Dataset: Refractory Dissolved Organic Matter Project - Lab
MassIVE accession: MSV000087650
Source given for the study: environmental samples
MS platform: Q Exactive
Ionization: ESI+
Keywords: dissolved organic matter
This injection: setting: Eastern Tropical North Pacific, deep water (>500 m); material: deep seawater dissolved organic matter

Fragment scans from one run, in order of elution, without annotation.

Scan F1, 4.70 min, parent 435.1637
122.104:465 127.122:481 127.870:430 146.058:425 158.874:490 215.054:422 255.860:432 311.126:746 340.147:805 347.155:495 357.138:492 368.795:437 375.115:446 391.137:872 403.149:780 417.115:745 417.160:999 417.754:475

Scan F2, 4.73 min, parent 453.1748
89.875:378 142.149:332 171.934:338 184.982:339 215.851:326 277.894:378 310.123:331 331.288:324 332.809:373 363.270:371 375.163:371 391.138:726 399.237:333 409.147:680 413.164:360 421.111:386 435.129:692 435.172:999

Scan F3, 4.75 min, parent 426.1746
58.910:329 151.073:463 283.130:349 313.112:368 335.127:670 339.126:592 349.143:582 353.136:810 363.156:578 363.198:449 366.153:550 367.154:790 377.135:345 381.172:625 394.151:781 395.150:846 408.159:480 409.167:999

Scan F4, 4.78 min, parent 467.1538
82.060:517 129.077:576 139.052:547 194.209:540 255.032:622 288.810:573 310.295:881 335.699:565 449.143:999

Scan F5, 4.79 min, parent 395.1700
243.100:119 271.096:120 289.104:118 299.130:122 303.126:143 313.145:119 317.101:139 317.143:154 321.141:114 331.156:143 335.113:179 335.163:172 349.170:146 363.109:136 363.158:316 377.125:118 377.169:310 395.175:999

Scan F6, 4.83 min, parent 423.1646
405.162:43 423.169:999

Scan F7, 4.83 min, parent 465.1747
53.984:523 53.987:460 59.091:456 62.017:460 66.054:616 108.922:530 122.090:555 125.875:511 150.079:637 213.030:581 262.001:632 320.268:511 343.989:742 403.175:999 447.064:567

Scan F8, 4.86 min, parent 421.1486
359.149:26 361.135:32 389.129:43 403.134:42 403.185:29 421.145:999

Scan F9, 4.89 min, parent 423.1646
379.136:60 391.148:43 423.168:999

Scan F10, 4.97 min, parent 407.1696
347.115:51 361.171:51 375.157:109 389.167:95 407.174:999

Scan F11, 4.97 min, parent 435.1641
403.150:25 417.155:34 435.168:999

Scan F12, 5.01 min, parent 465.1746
57.889:23 59.901:13 64.945:14 77.876:13 122.976:16 182.842:23 229.906:16 252.309:19 258.747:18 403.175:31 460.134:17 465.181:999

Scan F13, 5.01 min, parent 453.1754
112.982:21 114.091:144 209.164:47 228.159:41 261.130:19 272.260:25 273.026:22 294.092:19 321.260:19 322.247:31 341.243:33 407.131:26 409.144:34 421.162:35 421.931:21 435.167:51 444.339:33 453.182:999

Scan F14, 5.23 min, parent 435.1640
417.149:44 435.164:999

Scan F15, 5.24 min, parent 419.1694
285.114:28 295.133:23 299.129:23 313.144:36 323.128:27 327.159:23 337.144:25 341.141:45 345.137:28 355.155:32 359.111:33 359.153:62 369.137:28 373.165:38 375.143:25 387.151:60 401.160:76 419.174:999

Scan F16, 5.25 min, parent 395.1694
257.117:179 261.110:165 271.133:213 275.127:164 285.112:158 289.105:162 289.142:187 299.127:236 303.123:169 313.143:152 317.139:283 331.154:244 335.160:165 345.134:189 349.164:178 363.151:235 377.159:263 395.173:999

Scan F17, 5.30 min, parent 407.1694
283.133:59 287.128:57 301.141:59 311.128:56 315.123:58 329.139:110 333.133:54 343.155:58 347.112:47 347.152:87 357.135:48 361.165:66 363.142:65 371.146:60 375.102:57 375.152:101 389.159:143 407.172:999

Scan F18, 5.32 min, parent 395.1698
229.122:166 257.116:228 271.132:209 275.126:176 285.111:161 289.105:156 289.142:207 299.127:249 303.123:174 317.139:322 331.154:243 335.152:174 345.132:168 349.168:192 359.148:200 363.157:215 377.161:270 395.173:999

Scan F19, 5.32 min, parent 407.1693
269.117:77 283.132:62 287.129:86 301.108:63 301.144:96 311.129:73 315.125:59 329.139:101 333.140:54 343.154:79 347.114:65 347.153:105 357.136:56 361.163:67 363.143:55 375.151:102 389.159:111 407.172:999

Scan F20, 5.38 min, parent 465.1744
70.992:9 86.871:9 105.069:8 106.944:9 153.990:11 191.068:9 255.066:11 267.084:10 313.145:11 345.134:15 368.828:10 387.145:10 403.175:23 421.147:16 421.187:25 433.157:25 447.163:40 465.178:999

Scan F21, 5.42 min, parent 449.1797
267.139:262 283.135:289 295.133:271 315.125:334 329.103:269 329.140:326 358.133:296 371.157:290 387.145:353 387.180:394 389.165:490 405.149:878 405.193:340 417.162:667 418.192:351 431.132:488 431.173:999 432.167:470

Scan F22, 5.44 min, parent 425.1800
201.090:84 241.122:83 245.116:91 273.111:124 315.122:97 329.138:114 333.137:104 347.149:148 351.165:158 365.134:136 365.171:118 379.187:96 381.149:139 393.117:100 393.163:184 407.132:95 407.185:168 425.184:999

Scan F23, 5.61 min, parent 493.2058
449.179:999 461.134:914 461.197:736 475.165:828 475.213:869

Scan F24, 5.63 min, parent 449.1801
371.146:549 405.145:630 417.158:810 431.170:999

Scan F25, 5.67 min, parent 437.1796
271.133:374 285.113:415 299.127:419 313.106:424 313.143:493 327.124:470 341.140:593 345.135:378 359.152:820 375.182:489 377.169:716 387.142:507 391.182:410 393.148:999 405.108:523 405.160:729 419.134:390 419.173:681

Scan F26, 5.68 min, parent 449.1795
283.132:501 301.106:515 311.126:603 325.142:561 329.139:500 343.155:586 353.138:538 357.132:546 371.147:756 375.144:479 385.168:466 387.179:591 389.159:882 403.178:561 405.147:859 405.190:463 417.157:818 431.169:999

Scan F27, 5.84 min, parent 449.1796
283.132:24 311.126:29 325.143:35 329.138:29 339.155:25 343.154:33 353.138:30 357.133:25 371.150:44 385.165:25 387.176:37 389.160:40 403.173:39 405.147:33 405.192:36 417.154:44 431.168:47 449.183:999

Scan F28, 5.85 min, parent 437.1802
285.112:48 299.127:72 313.144:49 327.122:45 331.155:48 341.138:68 345.135:44 359.147:86 373.167:50 375.177:41 377.164:60 387.143:49 391.178:43 393.151:59 405.106:46 405.155:60 419.169:73 437.186:999

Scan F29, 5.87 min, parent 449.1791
311.128:34 325.145:34 329.139:39 343.155:51 353.139:43 357.133:39 371.151:50 375.144:33 385.165:32 387.180:29 389.161:41 403.174:43 405.146:35 405.192:36 417.156:57 431.168:63 431.219:29 449.184:999

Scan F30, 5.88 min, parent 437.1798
271.095:39 271.131:39 281.116:42 299.128:66 313.145:57 317.141:46 327.124:66 331.156:53 341.140:55 345.136:58 359.152:75 373.167:40 377.164:66 391.182:61 393.147:50 405.155:75 419.169:70 437.186:999

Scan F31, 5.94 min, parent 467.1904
175.074:405 215.106:399 221.080:388 221.116:346 247.095:377 271.132:377 283.133:401 311.127:365 315.121:385 343.118:382 405.150:644 405.190:595 407.179:624 421.198:532 423.163:769 435.124:788 435.169:827 449.185:999

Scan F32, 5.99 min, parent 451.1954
299.128:75 313.144:61 327.160:78 341.140:79 345.170:59 355.154:85 359.151:66 373.125:66 373.165:76 377.162:58 391.134:60 391.182:71 407.165:96 419.126:95 419.179:69 433.149:81 433.192:87 451.198:999

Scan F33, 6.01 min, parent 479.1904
341.138:478 359.148:494 383.148:482 401.160:602 435.153:543 447.126:496 447.171:834 461.178:999

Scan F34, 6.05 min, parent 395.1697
229.122:114 257.117:178 261.109:119 271.132:159 275.127:150 285.111:175 289.142:152 299.127:158 303.122:161 317.137:309 331.154:119 335.151:192 345.132:194 349.167:125 359.149:128 363.145:178 377.159:245 395.172:999

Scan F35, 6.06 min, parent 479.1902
205.085:24 299.127:22 313.143:29 341.139:32 355.154:26 359.149:35 373.167:27 383.148:24 401.155:34 417.191:34 419.131:25 419.168:31 435.151:31 435.201:27 447.126:28 447.170:62 461.179:57 479.197:999

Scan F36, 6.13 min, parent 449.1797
283.132:27 297.148:28 311.127:38 325.143:45 329.138:40 343.154:35 353.139:29 357.133:42 371.149:46 375.141:31 387.179:29 389.160:53 403.175:31 405.193:40 417.154:51 431.164:61 431.219:31 449.182:999

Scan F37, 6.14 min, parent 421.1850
283.132:632 297.116:486 297.149:552 301.144:621 311.128:571 315.159:512 325.144:662 329.139:645 343.118:496 343.154:999 357.171:575 361.125:537 361.165:614 371.145:479 375.182:588 377.156:582 389.161:626 403.174:892

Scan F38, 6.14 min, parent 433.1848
295.132:51 309.148:68 313.143:53 327.122:56 327.158:81 337.143:68 341.137:67 341.174:61 355.154:93 359.149:47 369.169:62 373.127:59 373.165:95 387.182:65 389.155:65 401.161:72 415.173:106 433.190:999

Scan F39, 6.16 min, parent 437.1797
271.133:50 285.112:48 299.127:63 313.143:62 317.139:51 327.122:69 331.154:53 341.138:70 345.134:70 345.170:44 359.150:94 363.143:59 377.163:80 387.143:54 391.175:52 405.150:74 419.169:78 437.183:999

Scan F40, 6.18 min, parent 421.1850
255.138:455 283.134:653 297.150:503 301.145:547 311.130:488 315.125:483 315.161:594 325.146:581 329.141:537 343.156:999 347.153:441 357.171:494 361.127:490 361.165:729 375.180:497 377.157:579 389.157:586 403.174:763

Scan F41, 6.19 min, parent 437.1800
271.132:56 285.111:57 299.126:61 313.142:66 317.139:59 327.121:72 331.154:60 341.136:60 345.133:67 359.149:91 363.143:47 373.164:46 377.160:74 387.141:67 391.174:50 405.152:84 419.167:96 437.183:999

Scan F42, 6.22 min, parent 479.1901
299.127:27 313.143:26 341.139:37 355.154:32 359.151:27 369.134:31 373.166:31 383.151:66 401.157:45 415.183:26 417.189:26 419.170:42 433.194:25 435.162:27 435.202:28 447.166:63 461.176:52 479.195:999

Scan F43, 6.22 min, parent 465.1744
299.130:19 313.145:18 327.161:17 341.141:21 341.177:17 345.135:16 359.152:17 369.172:21 387.145:23 387.184:22 403.171:33 405.158:19 405.194:16 421.182:40 433.144:47 447.166:32 447.206:23 465.171:999

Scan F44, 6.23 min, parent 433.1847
295.132:44 309.148:52 313.143:59 327.159:63 337.143:52 341.139:59 341.172:51 355.154:91 359.150:46 369.169:45 373.128:43 373.166:81 387.181:67 389.154:45 401.114:45 401.162:47 415.172:73 433.189:999

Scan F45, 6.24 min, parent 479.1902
167.070:30 313.144:38 327.161:29 341.136:36 355.157:33 369.171:31 373.172:39 383.154:102 387.146:31 401.155:37 405.153:33 415.178:33 419.174:46 435.162:31 435.209:35 447.165:52 461.177:65 479.195:999

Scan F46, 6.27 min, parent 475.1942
309.149:399 355.154:485 369.170:389 415.176:501 429.190:415 443.175:382 457.181:999

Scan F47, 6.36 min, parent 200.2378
116.143:7 176.062:5 177.070:29 195.080:8 200.237:999

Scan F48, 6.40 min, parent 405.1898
285.111:115 285.149:131 299.129:141 299.160:136 309.149:115 313.145:173 327.124:151 327.161:233 341.176:121 345.137:181 345.167:209 359.188:176 361.161:150 373.125:147 373.163:141 387.142:115 387.179:220 405.193:999

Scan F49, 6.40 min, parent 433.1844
267.138:40 295.134:54 309.150:51 313.145:65 323.129:39 327.161:76 337.145:63 341.137:45 341.173:48 355.156:77 355.192:45 369.172:45 373.167:85 387.184:67 401.164:72 415.171:73 415.222:44 433.188:999

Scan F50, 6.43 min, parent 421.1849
283.133:96 287.127:82 297.148:102 301.144:91 311.129:92 315.159:132 325.143:111 329.139:99 343.155:150 347.151:76 357.170:95 361.166:130 371.150:85 375.182:75 389.119:75 389.157:118 403.174:143 421.190:999

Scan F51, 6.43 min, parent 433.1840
295.133:48 299.128:41 309.149:46 313.144:63 323.129:41 327.160:68 337.145:41 341.140:53 355.155:94 359.151:39 369.171:63 373.166:88 387.181:54 389.193:42 401.159:61 415.171:61 415.220:43 433.188:999

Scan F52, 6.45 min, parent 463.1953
297.149:588 311.130:525 325.145:739 339.160:670 343.156:651 353.139:481 353.177:477 357.174:494 367.156:449 371.151:771 385.167:903 401.196:464 403.179:490 417.192:518 419.169:479 419.213:515 431.171:847 445.183:999

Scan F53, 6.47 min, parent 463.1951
297.151:606 307.132:458 325.142:677 329.138:437 339.158:596 343.154:505 353.138:530 357.170:509 367.154:570 371.146:630 385.167:855 389.160:439 401.195:479 403.177:643 417.192:555 419.161:728 431.173:696 445.181:999

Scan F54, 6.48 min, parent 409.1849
215.106:464 257.117:604 271.133:665 275.126:492 285.146:586 289.141:608 299.128:651 303.157:504 313.145:763 317.141:675 331.156:999 345.173:579 349.128:513 349.168:637 359.146:713 363.189:509 377.160:588 391.178:609

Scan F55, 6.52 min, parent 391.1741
149.023:91 267.138:63 271.132:100 285.112:56 285.150:98 295.134:63 299.130:87 313.145:161 317.141:66 327.161:91 331.120:61 331.156:155 341.141:67 345.172:102 355.156:57 359.152:98 373.167:121 391.177:999

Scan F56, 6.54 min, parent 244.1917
220.029:826 226.179:528 229.101:999

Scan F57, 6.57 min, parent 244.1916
220.030:773 229.100:999

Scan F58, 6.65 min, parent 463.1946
307.133:28 325.144:36 325.179:27 329.141:27 339.159:34 343.154:35 353.136:34 357.170:38 367.154:37 371.150:39 385.158:45 403.175:56 413.155:39 417.190:38 419.163:53 431.170:51 445.182:63 463.201:999

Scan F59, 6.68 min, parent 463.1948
297.146:35 311.126:33 325.142:46 339.158:42 343.153:41 353.136:44 357.170:44 367.153:45 371.148:40 385.164:52 389.158:31 403.177:35 413.158:35 417.187:33 419.209:47 431.168:58 445.182:68 463.201:999

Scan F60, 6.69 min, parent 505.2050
167.069:19 221.079:20 339.160:24 353.139:22 367.155:27 371.186:21 377.136:21 395.149:23 395.186:24 427.176:23 443.206:31 445.185:27 455.172:23 461.220:52 473.180:49 487.185:38 487.250:33 505.209:999

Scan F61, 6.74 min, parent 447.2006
295.131:516 309.147:591 323.162:553 327.158:638 337.142:530 341.174:647 351.158:554 355.153:593 369.131:477 369.169:999 373.165:469 383.184:610 387.181:661 397.162:488 401.197:545 403.169:626 415.179:638 429.189:731

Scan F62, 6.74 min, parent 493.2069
295.134:36 297.148:30 337.142:34 355.149:36 359.147:29 383.151:29 397.163:34 397.201:30 415.176:34 431.205:29 443.172:32 447.207:32 449.178:34 449.216:29 461.142:32 461.187:46 475.195:70 493.214:999

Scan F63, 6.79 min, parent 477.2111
311.128:49 325.143:48 339.160:63 353.138:45 353.175:55 357.172:49 367.154:49 371.186:42 381.169:55 385.164:53 399.179:57 417.194:55 427.173:48 433.179:83 445.150:59 445.195:65 459.203:104 477.213:999

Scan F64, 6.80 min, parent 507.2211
207.101:48 283.133:57 313.144:48 337.143:53 345.134:49 355.153:50 369.135:52 383.186:49 411.182:65 429.197:69 447.168:57 447.209:53 463.186:78 471.202:49 475.148:89 475.213:71 489.219:110 507.226:999

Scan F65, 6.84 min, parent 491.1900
203.105:23 325.143:23 339.123:20 339.158:25 353.137:25 353.175:27 371.150:22 381.171:26 395.185:24 399.183:21 413.199:25 441.193:21 447.196:43 459.160:42 459.209:21 473.181:34 473.228:34 491.184:999

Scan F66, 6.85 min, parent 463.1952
297.148:32 311.127:33 325.143:44 339.159:34 343.154:56 353.136:34 357.170:39 367.154:38 367.187:31 371.147:34 371.189:31 385.163:54 403.173:48 419.158:33 419.210:38 431.170:53 445.182:58 463.200:999

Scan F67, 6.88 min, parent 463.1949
283.132:31 297.148:29 311.127:29 325.143:31 339.159:28 343.154:41 353.137:28 357.170:31 367.154:42 371.147:28 385.165:52 385.202:27 401.197:26 403.177:47 419.207:45 431.169:53 445.182:59 463.199:999

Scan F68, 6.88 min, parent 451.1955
281.118:40 285.147:49 299.128:45 313.144:88 317.139:42 327.159:58 331.154:49 341.139:68 345.171:41 355.154:61 359.151:51 373.165:70 377.158:40 391.178:67 401.155:50 419.171:62 433.185:65 451.201:999

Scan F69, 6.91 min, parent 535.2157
135.080:27 161.095:34 167.070:27 179.107:28 193.085:26 235.096:24 271.132:26 309.112:29 323.128:27 333.147:27 365.177:25 475.194:35 491.191:29 491.240:26 503.189:51 517.223:54 535.219:999

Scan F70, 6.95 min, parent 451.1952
295.132:47 299.127:46 313.142:71 327.121:55 327.158:46 331.154:52 341.137:67 345.171:45 355.152:47 359.150:52 373.165:105 377.162:43 391.179:63 401.157:50 407.208:46 419.169:99 433.183:76 451.201:999

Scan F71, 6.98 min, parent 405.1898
271.132:83 281.153:88 285.148:105 299.128:83 299.164:113 309.149:77 313.144:120 327.160:150 331.155:90 341.175:76 345.134:82 345.170:135 355.154:79 359.187:88 361.163:70 373.166:137 387.181:128 405.192:999

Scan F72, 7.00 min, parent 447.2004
309.150:554 323.166:510 327.161:654 341.140:505 341.177:671 351.161:631 355.156:626 355.192:447 369.172:987 383.188:451 387.140:449 387.181:999 397.163:447 401.195:540 403.167:591 403.213:456 415.176:785 429.187:945

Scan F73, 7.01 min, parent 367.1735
215.107:440 229.123:433 247.130:606 257.116:446 261.150:427 265.122:437 271.132:522 279.139:535 289.143:960 293.153:561 307.132:999 307.168:684 317.139:567 335.038:682 335.151:557 339.161:617 339.198:512 349.175:722

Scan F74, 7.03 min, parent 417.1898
279.139:47 283.133:48 285.149:50 297.149:77 311.165:76 321.148:48 325.144:76 329.176:54 339.160:117 343.155:47 353.175:58 357.171:117 367.155:52 371.187:71 385.167:68 399.182:100 399.219:50 417.192:999
